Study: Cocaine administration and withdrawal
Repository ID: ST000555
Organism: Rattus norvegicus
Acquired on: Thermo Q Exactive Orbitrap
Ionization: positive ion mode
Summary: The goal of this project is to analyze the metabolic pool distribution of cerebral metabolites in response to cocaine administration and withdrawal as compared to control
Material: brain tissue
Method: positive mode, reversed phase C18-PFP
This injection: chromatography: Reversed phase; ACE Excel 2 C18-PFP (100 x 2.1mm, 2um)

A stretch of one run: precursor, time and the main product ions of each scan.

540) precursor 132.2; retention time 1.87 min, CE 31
<mz>86.1 103.1 104.2</mz>
<intensity>1000 147 125</intensity>

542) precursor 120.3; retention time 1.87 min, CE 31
<mz>72.2 73.0 74.2 91.2 92.2 93.2 102.1 103.2 120.1</mz>
<intensity>216 17 223 24 23 516 194 246 1000</intensity>

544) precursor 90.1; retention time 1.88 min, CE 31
<mz>61.2 62.0 72.1 73.1 90.1</mz>
<intensity>217 785 1000 101 43</intensity>

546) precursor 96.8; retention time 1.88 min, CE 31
<mz>67.3 68.2 69.2 79.0</mz>
<intensity>141 257 499 1000</intensity>

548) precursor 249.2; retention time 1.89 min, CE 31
<mz>72.1 79.1 81.1 85.2 95.2 109.2 113.2 119.2 121.2 122.2 137.1 138.2 148.1 153.0 161.2 176.1 178.1 179.2 193.3 204.2 221.2 222.2 230.2 249.2</mz>
<intensity>34 30 117 221 202 64 244 29 52 167 1000 117 33 56 24 67 414 71 45 26 155 36 23 256</intensity>

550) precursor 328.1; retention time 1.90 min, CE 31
<mz>310.2</mz>
<intensity>1000</intensity>

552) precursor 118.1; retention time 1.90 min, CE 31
<mz>72.1</mz>
<intensity>1000</intensity>

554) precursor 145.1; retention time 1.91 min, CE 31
<mz>85.1 86.1 99.1 103.1 127.0</mz>
<intensity>1000 62 28 47 472</intensity>

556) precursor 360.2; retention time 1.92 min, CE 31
<mz>124.2 180.2 198.1</mz>
<intensity>35 49 1000</intensity>

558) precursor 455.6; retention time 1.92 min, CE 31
<mz>156.2 157.1 185.1 186.1 223.2 251.2 265.1 271.3 275.3 280.3 293.0 319.2 335.2 337.8 364.2 373.8 391.2 405.4 406.6 409.6 420.7 421.5 436.6 437.4 438.4 442.4 443.1 446.1</mz>
<intensity>380 470 1000 99 88 115 380 422 90 319 188 143 103 337 186 227 101 218 130 329 221 85 279 333 96 544 82 256</intensity>

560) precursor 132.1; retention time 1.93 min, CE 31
<mz>86.1</mz>
<intensity>1000</intensity>

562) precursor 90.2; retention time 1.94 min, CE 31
<mz>60.5 61.3 62.0 72.2 73.2 90.1</mz>
<intensity>80 196 625 1000 120 33</intensity>

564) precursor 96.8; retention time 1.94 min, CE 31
<mz>55.1 67.9 69.1 70.2 79.1</mz>
<intensity>358 113 1000 31 644</intensity>

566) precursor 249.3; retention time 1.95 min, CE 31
<mz>72.1 79.1 81.2 85.1 95.2 109.2 113.1 121.1 122.2 123.1 137.1 138.2 148.1 153.1 161.2 176.1 177.1 178.2 179.2 193.3 221.3 222.3 230.1 249.3</mz>
<intensity>41 20 158 266 172 61 291 69 192 22 1000 111 38 39 43 65 25 425 94 44 167 32 22 249</intensity>

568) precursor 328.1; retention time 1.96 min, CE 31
<mz>310.1</mz>
<intensity>1000</intensity>

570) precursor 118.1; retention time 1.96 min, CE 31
<mz>72.1</mz>
<intensity>1000</intensity>

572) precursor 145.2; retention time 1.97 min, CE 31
<mz>85.1 86.1 99.2 103.1 127.1</mz>
<intensity>1000 67 37 47 507</intensity>

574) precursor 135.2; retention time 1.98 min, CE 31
<mz>89.1 107.1</mz>
<intensity>1000 26</intensity>

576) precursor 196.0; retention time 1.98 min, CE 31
<mz>58.2 70.1 89.1 121.2 133.1 137.2 138.2 139.2 148.9 150.1 151.1 153.0 154.2 163.9 168.1 177.1 178.1 179.0</mz>
<intensity>115 98 139 26 135 27 183 23 20 30 71 21 63 1000 102 109 102 65</intensity>

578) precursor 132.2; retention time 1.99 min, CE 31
<mz>86.1</mz>
<intensity>1000</intensity>

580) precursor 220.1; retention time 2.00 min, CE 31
<mz>72.2 90.1 116.0 174.2 184.1 202.1</mz>
<intensity>25 421 44 40 264 1000</intensity>

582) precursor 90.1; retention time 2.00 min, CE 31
<mz>60.9 62.0 72.1 73.1 90.1</mz>
<intensity>91 649 1000 38 37</intensity>

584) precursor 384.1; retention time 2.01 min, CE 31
<mz>252.1 253.1</mz>
<intensity>1000 52</intensity>

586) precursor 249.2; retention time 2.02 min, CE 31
<mz>72.2 81.2 85.2 95.1 109.2 113.1 121.1 122.2 137.1 138.2 148.2 153.2 161.2 176.2 178.1 179.2 193.1 220.3 221.2 222.2 230.1 249.2</mz>
<intensity>27 150 230 157 57 225 68 151 1000 87 45 53 37 58 383 72 62 39 189 41 40 256</intensity>

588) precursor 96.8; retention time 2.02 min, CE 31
<mz>55.2 67.0 69.1 79.1 97.1</mz>
<intensity>95 36 1000 537 102</intensity>

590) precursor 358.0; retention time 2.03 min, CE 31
<mz>137.0 154.1 196.2 269.1 335.6 339.5 340.2 341.3</mz>
<intensity>23 41 1000 31 21 45 132 86</intensity>

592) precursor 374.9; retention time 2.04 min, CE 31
<mz>157.1 185.1 223.2 235.1 243.1 249.1 272.3 273.5 288.4 299.0 301.5 303.3 313.3 314.3 315.3 316.1 317.6 319.3 329.3 330.2 332.4 340.2 356.3 357.3 358.1 359.1 364.8 366.4</mz>
<intensity>44 31 33 37 49 32 52 28 43 22 35 33 32 62 26 26 24 21 39 21 22 750 146 367 1000 40 38 48</intensity>

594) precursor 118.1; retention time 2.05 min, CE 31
<mz>72.1</mz>
<intensity>1000</intensity>

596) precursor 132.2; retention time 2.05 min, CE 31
<mz>86.2</mz>
<intensity>1000</intensity>

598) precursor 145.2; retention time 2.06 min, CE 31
<mz>85.1 86.2 99.1 103.1 127.1</mz>
<intensity>1000 66 26 45 499</intensity>

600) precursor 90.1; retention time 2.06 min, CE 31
<mz>58.2 61.3 62.1 72.1 73.2</mz>
<intensity>21 322 488 1000 56</intensity>

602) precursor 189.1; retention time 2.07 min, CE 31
<mz>132.1 143.1 170.4 171.0</mz>
<intensity>195 1000 47 501</intensity>

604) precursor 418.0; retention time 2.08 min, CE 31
<mz>400.1 401.1</mz>
<intensity>1000 23</intensity>

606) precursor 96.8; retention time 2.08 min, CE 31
<mz>55.2 68.0 69.1 79.0 96.9</mz>
<intensity>199 153 1000 519 93</intensity>

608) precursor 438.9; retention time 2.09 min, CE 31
<mz>135.1 152.1 153.2 194.2 223.1 224.2 355.7 360.8</mz>
<intensity>28 274 21 25 1000 100 27 23</intensity>

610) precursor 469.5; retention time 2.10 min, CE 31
<mz>157.1 158.2 185.0 186.1 223.3 235.0 256.1 271.1 285.3 324.6 325.5 337.8 339.0 391.1 419.0 421.4 423.2 426.3 433.2 440.7 441.7 448.2 449.1 450.1 451.4 452.2 454.0 459.6</mz>
<intensity>627 67 1000 41 30 27 95 40 44 23 27 44 24 34 60 23 102 37 33 34 26 92 45 241 215 90 101 24</intensity>

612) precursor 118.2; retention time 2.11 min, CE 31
<mz>72.1</mz>
<intensity>1000</intensity>

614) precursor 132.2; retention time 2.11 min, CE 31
<mz>86.2</mz>
<intensity>1000</intensity>

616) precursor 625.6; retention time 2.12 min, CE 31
<mz>185.1 256.1 275.3 391.3 419.1 485.9 494.5 503.5 504.4 532.2 540.1 540.9 558.0 559.3 563.0 563.7 564.3 572.0 573.1 579.5 600.6 601.7 604.8 607.5 608.5 609.8 610.6 613.4</mz>
<intensity>60 95 70 89 142 79 47 1000 80 147 75 94 98 89 44 657 962 298 59 183 43 96 82 316 69 114 43 162</intensity>

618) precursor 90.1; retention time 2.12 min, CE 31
<mz>61.5 62.1 72.0 73.1</mz>
<intensity>390 536 1000 101</intensity>

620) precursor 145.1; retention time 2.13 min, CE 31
<mz>85.1 86.1 99.1 103.1 127.1</mz>
<intensity>1000 68 37 57 506</intensity>

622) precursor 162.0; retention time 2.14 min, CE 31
<mz>87.1 88.1 97.2 100.2 101.1 102.1 105.1 112.2 113.1 115.1 116.0 117.1 118.2 119.1 120.1 124.8 127.0 129.2 130.0 131.3 132.1 133.2 134.2 135.1 143.1 144.1 145.0 162.2</mz>
<intensity>219 69 72 98 79 70 85 42 82 250 287 218 52 224 88 71 58 230 537 85 239 268 242 47 554 1000 479 310</intensity>

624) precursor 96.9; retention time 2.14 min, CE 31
<mz>55.2 67.1 68.2 69.1 78.6 79.2</mz>
<intensity>510 148 112 1000 43 856</intensity>

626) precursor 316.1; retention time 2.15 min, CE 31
<mz>270.1 271.1</mz>
<intensity>1000 131</intensity>

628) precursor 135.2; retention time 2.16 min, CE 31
<mz>89.1 107.1</mz>
<intensity>1000 24</intensity>

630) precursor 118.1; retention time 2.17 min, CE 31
<mz>72.2</mz>
<intensity>1000</intensity>

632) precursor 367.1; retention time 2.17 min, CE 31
<mz>229.2 271.1 331.1 349.1</mz>
<intensity>131 37 111 1000</intensity>

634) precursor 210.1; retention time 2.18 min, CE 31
<mz>191.2 192.1 193.1</mz>
<intensity>268 1000 409</intensity>

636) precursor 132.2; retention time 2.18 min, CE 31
<mz>86.1</mz>
<intensity>1000</intensity>

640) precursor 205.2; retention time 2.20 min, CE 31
<mz>188.1</mz>
<intensity>1000</intensity>

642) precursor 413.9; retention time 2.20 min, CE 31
<mz>146.2 188.1 191.1 192.1 193.2 205.1 210.1</mz>
<intensity>26 324 44 178 76 930 1000</intensity>
